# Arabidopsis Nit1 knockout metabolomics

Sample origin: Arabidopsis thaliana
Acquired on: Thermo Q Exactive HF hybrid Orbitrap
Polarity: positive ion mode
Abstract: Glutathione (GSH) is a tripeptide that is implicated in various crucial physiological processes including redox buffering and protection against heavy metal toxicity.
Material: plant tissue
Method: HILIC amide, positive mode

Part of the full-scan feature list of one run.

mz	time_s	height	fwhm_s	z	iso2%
305.121	445	4.3e6	3	1	-
205.057	445	2.9e6	7	-	-
219.017	445	2.7e6	9	-	-
350.086	445	2.2e6	3	-	-
234.020	445	2.1e6	9	-	-
203.064	445	1.9e6	9	-	-
203.044	445	1.7e6	5	-	-
97.029	445	1.6e6	7	-	-
291.167	445	1.6e6	11	-	-
85.029	446	3.9e6	7	1	-
359.086	446	1.3e6	3	-	-
200.032	446	1.1e6	5	-	-
100.076	447	5.2e6	13	-	-
130.050	447	2.1e6	4	-	-
72.045	447	1.7e6	1	1	-
383.116	447	4.0e6	5	1	-
124.087	447	3.6e6	3	1	-
356.157	447	2.7e6	3	1	-
201.171	447	2.1e6	3	-	-
214.075	448	7.5e6	3	1	6
236.057	448	3.4e6	3	-	-
289.986	448	1.2e6	3	-	-
274.012	448	2.3e6	3	-	-
146.064	449	5.9e6	7	-	-
134.081	449	4.0e6	5	1	-
244.079	449	3.4e6	10	1	-
394.201	449	1.7e6	4	1	-
228.171	449	1.3e6	3	-	-
263.137	449	1.2e6	2	-	-
397.166	449	9.7e5	2	-	-
349.090	449	6.5e6	3	1	6
74.097	449	3.1e6	5	-	-
217.051	450	6.0e6	7	-	-
118.086	450	4.7e6	2	-	-
339.048	450	4.6e6	4	1	-
553.180	450	3.9e6	3	1	-
277.122	450	3.4e6	2	1	-
147.090	450	3.2e6	2	-	-
401.049	450	3.0e6	2	1	-
323.074	450	2.6e6	4	1	-
527.984	450	2.0e6	3	-	-
199.181	450	2.0e6	2	-	-
86.060	450	1.5e6	3	-	-
385.075	450	1.4e6	2	-	-
128.082	450	1.2e6	2	-	-
85.029	451	4.2e6	3	-	-
127.039	451	3.8e6	12	1	-
163.060	451	2.2e6	10	-	-
237.087	451	1.8e6	2	-	-
380.119	451	1.6e6	2	-	-
188.128	451	1.1e6	4	-	-
452.072	451	8.7e6	2	1	11
490.028	451	6.0e6	2	1	22
145.050	451	5.7e6	5	1	-
246.134	451	4.9e6	2	1	-
410.071	451	3.0e6	2	1	16
240.127	451	2.6e6	2	1	-
286.150	451	2.2e6	4	-	-
474.054	451	2.1e6	2	1	-
314.145	451	1.8e6	5	-	-
196.064	451	1.7e6	2	-	-
245.150	451	1.6e6	2	-	-
204.087	451	1.6e6	2	-	-
97.029	451	1.5e6	5	-	-
139.039	451	1.5e6	2	-	-
310.129	451	1.1e6	3	-	-
497.130	451	1.1e6	2	1	-
142.086	451	1.1e6	2	-	-
515.224	451	9.9e5	2	-	-
339.093	451	9.7e5	2	-	-
353.171	451	6.3e6	2	1	-
158.081	451	4.6e6	2	1	-
233.150	451	4.0e6	2	1	-
142.069	451	3.4e6	2	-	-
378.140	451	3.2e6	2	1	-
537.206	451	2.2e6	4	-	-
512.010	451	2.0e6	4	1	20
394.097	451	1.8e6	2	1	-
160.043	451	1.7e6	2	-	-
203.139	451	1.5e6	2	-	-
96.081	451	1.5e6	2	-	-
178.053	451	1.4e6	2	-	-
97.089	451	1.4e6	2	-	-
219.134	451	1.3e6	2	-	-
192.051	451	1.1e6	2	-	-
199.060	451	1.1e6	2	-	-
176.092	451	1.1e6	2	-	-
472.200	451	9.5e5	2	-	-
160.079	452	8.3e6	3	1	-
280.176	452	6.9e6	2	1	-
299.056	452	3.9e6	2	-	-
102.055	452	3.0e6	2	-	-
120.066	452	2.6e6	3	-	-
510.182	452	1.6e6	3	1	-
217.118	452	1.3e6	2	-	-
531.111	452	1.1e6	2	1	-
399.069	452	6.0e6	2	1	8
98.060	453	8.6e6	2	1	-
133.117	453	5.8e6	2	-	-
182.081	453	5.6e6	2	1	-
249.037	453	4.6e6	2	1	-
391.127	453	1.2e6	2	-	-
133.110	453	1.1e6	2	-	-
337.011	453	1.1e6	1	-	-
333.116	453	5.5e6	3	1	-
383.095	453	4.5e6	3	1	-
70.065	453	2.3e6	2	-	-
321.038	453	2.2e6	2	-	-
220.064	453	2.2e6	3	-	-
375.153	453	2.2e6	2	-	-
146.165	453	2.2e6	2	-	-
203.223	453	2.0e6	2	1	-
184.058	453	1.7e6	2	-	-
324.094	453	1.7e6	4	1	-
242.046	453	1.4e6	2	-	-
104.071	453	1.2e6	2	-	-
185.165	453	1.0e6	2	-	-
72.081	454	8.9e6	3	1	-
319.100	454	5.8e6	2	1	-
497.994	454	4.0e6	2	1	19
236.132	454	3.9e6	2	1	-
258.114	454	3.5e6	2	-	-
244.079	454	1.3e6	2	-	-
496.036	454	1.1e6	2	-	-
329.138	454	1.1e6	2	-	-
154.095	454	2.7e6	2	-	-
263.137	454	1.2e6	2	-	-
116.066	454	1.0e6	2	-	-
182.061	454	9.6e5	4	-	-
70.065	454	6.2e6	1	-	-
64.016	454	4.4e6	2	-	-
162.050	455	7.0e6	2	1	4
362.071	455	5.2e6	2	1	8
236.072	455	4.8e6	4	1	6
550.008	455	3.8e6	2	1	14
158.964	455	3.8e6	2	-	-
184.040	455	2.4e6	2	-	-
324.010	455	1.6e6	2	-	-
617.995	455	1.2e6	2	-	-
228.022	455	1.2e6	2	-	-
268.962	455	1.1e6	2	-	-
348.055	455	1.1e6	2	-	-
391.998	455	1.0e6	2	-	-
256.023	455	8.0e6	3	1	-
225.035	455	2.8e6	6	-	-
242.986	455	1.8e6	3	-	-
200.975	455	1.7e6	3	-	-
177.156	456	8.1e6	2	-	-
64.016	456	6.5e6	3	-	-
274.090	456	1.7e6	5	-	-
195.024	456	1.3e6	3	-	-
237.121	456	1.1e6	3	-	-
150.998	456	1.1e6	3	-	-
200.018	456	1.1e6	4	-	-
251.137	456	1.0e6	1	-	-
162.058	456	7.4e6	7	-	-
221.003	456	7.3e6	6	1	-
178.993	456	6.7e6	5	1	-
158.092	456	6.2e6	2	-	-
468.004	456	4.2e6	6	-	-
180.074	456	1.7e6	2	-	-
271.040	456	1.5e6	5	-	-
382.076	456	9.7e5	5	-	-
88.076	457	7.1e6	7	-	-
138.053	457	6.7e6	5	-	-
90.977	457	6.7e6	3	-	-
182.079	457	1.1e6	3	-	-
190.993	457	1.1e6	5	-	-
156.171	457	9.6e5	3	-	-
154.168	457	2.6e6	3	-	-
192.030	457	2.5e6	5	-	-
366.066	457	1.3e6	6	-	-
218.028	457	1.2e6	6	-	-
342.176	458	3.0e6	5	-	-
240.050	458	2.4e6	6	-	-
286.140	458	2.0e6	5	-	-
132.048	458	7.2e6	5	1	-
130.086	458	5.5e6	5	1	-
213.037	458	5.5e6	3	1	-
331.100	458	3.5e6	5	-	-
168.046	458	3.4e6	6	-	-
276.003	458	2.9e6	5	-	-
182.031	458	2.6e6	5	-	-
693.072	458	2.4e6	3	1	26
114.037	458	1.8e6	6	-	-
205.068	458	1.7e6	5	-	-
446.022	458	1.6e6	5	-	-
317.121	458	1.5e6	3	-	-
316.083	458	1.4e6	3	-	-
409.170	458	1.2e6	3	-	-
87.026	458	1.1e6	17	-	-
294.100	458	1.0e6	5	-	-
86.060	458	5.7e6	5	1	-
375.153	458	5.1e6	3	1	-
445.092	458	4.8e6	3	1	-
240.084	458	4.2e6	4	1	-
170.048	458	3.3e6	5	-	-
211.069	458	2.9e6	3	-	-
199.022	458	2.0e6	3	-	-
347.095	458	2.0e6	5	-	-
319.129	458	1.4e6	3	-	-
217.051	458	1.4e6	6	-	-
128.053	458	1.0e6	4	-	-
228.085	458	1.0e6	3	-	-
238.092	458	9.6e5	4	-	-
243.048	459	7.7e6	3	1	31
178.036	459	7.2e6	7	-	-
344.084	459	3.3e6	5	-	-
210.038	459	2.7e6	3	-	-
118.032	459	2.1e6	5	-	-
117.068	459	2.0e6	5	-	-
324.094	459	1.8e6	5	-	-
130.032	459	1.3e6	5	-	-
298.115	459	1.2e6	3	-	-
190.071	459	1.2e6	4	-	-
553.119	459	1.2e6	4	-	-
188.055	459	1.0e6	3	-	-
441.067	459	9.7e5	5	-	-
275.067	459	5.3e6	3	1	-
315.122	459	4.7e6	3	1	-
316.161	459	4.7e6	4	-	-
257.063	459	2.4e6	4	-	-
349.111	459	2.3e6	4	-	-
101.060	459	1.7e6	4	-	-
289.090	459	1.5e6	4	-	-
413.069	459	1.3e6	3	-	-
244.079	460	7.5e6	3	1	-
87.044	460	6.5e6	5	1	-
218.046	460	2.7e6	2	-	-
218.103	460	2.4e6	6	-	-
80.277	460	2.0e6	4	-	-
375.090	460	1.7e6	2	-	-
299.134	460	1.6e6	3	-	-
368.078	460	1.3e6	2	-	-
330.116	460	1.2e6	3	-	-
297.106	460	1.1e6	3	-	-
180.087	460	8.2e6	5	1	-
100.076	460	5.9e6	2	-	-
145.050	460	2.6e6	5	-	-
85.029	460	2.5e6	5	-	-
163.060	460	2.3e6	5	-	-
128.071	460	1.5e6	18	-	-
219.027	460	5.5e6	2	-	-
224.077	460	1.8e6	3	-	-
257.117	460	1.4e6	5	-	-
232.120	460	1.0e6	12	-	-
175.141	461	5.7e6	2	-	-
323.121	461	4.1e6	4	-	-
390.138	461	1.4e6	3	-	-
80.279	461	1.3e6	4	-	-
225.085	461	4.3e6	2	-	-
154.156	461	3.0e6	2	-	-
278.064	461	2.7e6	1	-	-
66.116	461	2.4e6	2	-	-
444.115	461	2.2e6	2	-	-
209.019	461	2.2e6	2	-	-
129.037	461	2.1e6	6	-	-
512.207	461	2.1e6	2	-	-
291.051	461	1.9e6	2	-	-
177.124	461	1.8e6	2	-	-
177.087	461	1.7e6	2	-	-
68.130	461	1.5e6	2	-	-
189.124	461	1.2e6	3	-	-
488.141	461	1.0e6	4	-	-
160.097	462	8.6e6	5	1	-
491.164	462	7.5e6	2	1	-
124.039	462	6.9e6	1	1	-
187.037	462	5.6e6	3	-	-
74.097	462	4.6e6	4	-	-
113.000	462	3.0e6	2	-	-
263.056	462	2.5e6	2	-	-
69.271	462	1.3e6	2	-	-
245.006	462	1.1e6	2	-	-
575.216	462	1.1e6	1	-	-
344.192	462	9.9e5	2	-	-
144.102	462	9.5e5	2	-	-
134.081	462	7.3e6	1	-	-
302.135	462	4.2e6	3	1	-
531.190	462	2.4e6	2	-	-
161.038	462	1.6e6	2	-	-
159.077	462	1.3e6	5	-	-
191.103	462	1.2e6	3	-	-
102.128	462	1.1e6	40	-	-
329.042	462	9.8e5	7	-	-
315.099	462	9.7e5	2	-	-
385.117	462	8.1e6	2	1	-
272.134	462	6.4e6	2	1	-
300.166	462	6.1e6	2	1	-
423.073	462	5.7e6	2	-	-
255.108	462	4.6e6	2	1	-
190.108	462	2.3e6	2	-	-
430.175	462	2.0e6	2	1	-
163.090	462	1.5e6	28	-	-
97.029	462	1.5e6	4	-	-
507.138	462	1.4e6	2	1	-
143.082	462	1.3e6	3	-	-
249.037	463	7.8e6	4	1	10
175.108	463	5.5e6	2	-	-
261.116	463	4.3e6	2	-	-
217.090	463	2.8e6	2	-	-
352.224	463	2.0e6	3	1	-
388.182	463	1.7e6	4	1	-
305.142	463	1.5e6	2	-	-
255.145	463	1.3e6	3	-	-
101.042	463	1.0e6	30	-	-
279.048	463	9.6e5	3	-	-
384.116	463	7.1e6	3	-	-
228.171	463	3.4e6	3	1	-
219.134	463	2.4e6	4	-	-
210.097	463	1.7e6	3	-	-
193.071	463	1.3e6	3	-	-
325.140	464	6.4e6	3	1	-
146.081	464	5.0e6	3	1	-
154.098	464	2.6e6	3	1	-
328.161	464	2.5e6	4	1	-
240.207	464	1.3e6	3	1	-
333.116	464	4.6e6	4	-	-
213.124	464	4.3e6	6	1	-
349.090	464	2.6e6	4	1	-
206.103	464	2.2e6	3	1	-
341.085	464	1.5e6	2	-	-
286.033	464	1.0e6	2	-	-
135.085	465	3.2e6	4	1	-
129.037	465	2.0e6	6	-	-
141.066	465	1.7e6	2	-	-
191.121	465	1.5e6	16	-	-
505.228	465	1.0e6	2	-	-
98.060	465	6.9e6	3	1	-
262.038	465	1.2e6	3	-	-
243.038	465	1.1e6	2	-	-
227.064	465	1.1e6	3	-	-
335.164	465	1.1e6	3	-	-
205.082	465	1.1e6	3	-	-
203.053	465	1.1e6	3	-	-
205.119	466	6.4e6	3	1	-
194.103	466	2.9e6	6	1	-
363.167	466	2.1e6	2	1	-
176.128	466	9.9e5	7	-	-
122.081	466	9.7e5	2	-	-
190.144	466	3.1e6	8	1	-
337.140	466	1.3e6	3	1	-
252.108	466	1.2e6	5	-	-
164.092	466	1.2e6	6	-	-
185.165	466	1.1e6	4	-	-
224.077	467	5.7e6	3	1	-
310.078	467	3.3e6	3	1	7
234.043	467	1.9e6	2	-	-
103.039	467	9.5e5	3	-	-
162.113	467	4.7e6	2	1	-
238.129	467	1.4e6	6	1	-
272.125	467	1.4e6	3	-	-
400.147	467	1.3e6	2	-	-
554.128	467	1.1e6	2	-	-
81.045	467	1.6e6	2	-	-
114.055	467	1.5e6	3	-	-
176.056	468	5.1e6	2	1	-
231.171	468	5.0e6	3	1	-
198.038	468	3.6e6	2	-	-
214.012	468	3.5e6	2	-	-
132.066	468	6.3e6	4	1	-
150.076	468	2.4e6	4	1	-
287.038	468	9.5e5	2	-	-
220.118	469	7.1e6	2	1	-
335.132	469	2.7e6	2	1	-
351.106	469	1.7e6	3	1	-
233.059	469	1.4e6	2	-	-
449.106	469	4.9e6	2	1	7
433.132	469	3.9e6	3	1	-
187.108	469	3.5e6	2	-	-
445.157	469	2.4e6	2	1	-
254.070	469	1.4e6	3	-	-
252.090	469	1.3e6	2	-	-
207.080	469	1.3e6	2	-	-
403.198	470	2.9e6	2	1	-
129.066	470	2.0e6	2	-	-
129.037	470	1.8e6	17	1	-
261.145	470	1.0e6	2	-	-
295.140	470	3.7e6	4	1	-
352.223	470	2.9e6	4	1	-
67.523	470	2.4e6	3	-	-
323.164	470	2.1e6	3	1	-
235.111	470	1.8e6	3	-	-
243.182	470	1.5e6	3	-	-
67.524	470	1.4e6	3	-	-
149.092	470	1.0e6	3	-	-
137.081	470	1.0e6	5	-	-
100.076	471	6.9e6	2	-	-
261.108	472	5.1e6	4	1	-
516.231	472	3.1e6	4	1	7
294.101	472	1.3e6	3	-	-
64.019	472	1.2e6	3	-	-
360.133	472	1.0e6	4	-	-
148.097	472	4.1e6	5	1	-
86.060	472	2.8e6	3	-	-
175.108	472	1.8e6	4	-	-
554.187	472	1.2e6	4	1	-
538.213	472	1.1e6	4	1	-
321.116	472	4.6e6	5	1	-
169.097	472	3.5e6	7	1	-
236.113	472	2.8e6	5	1	-
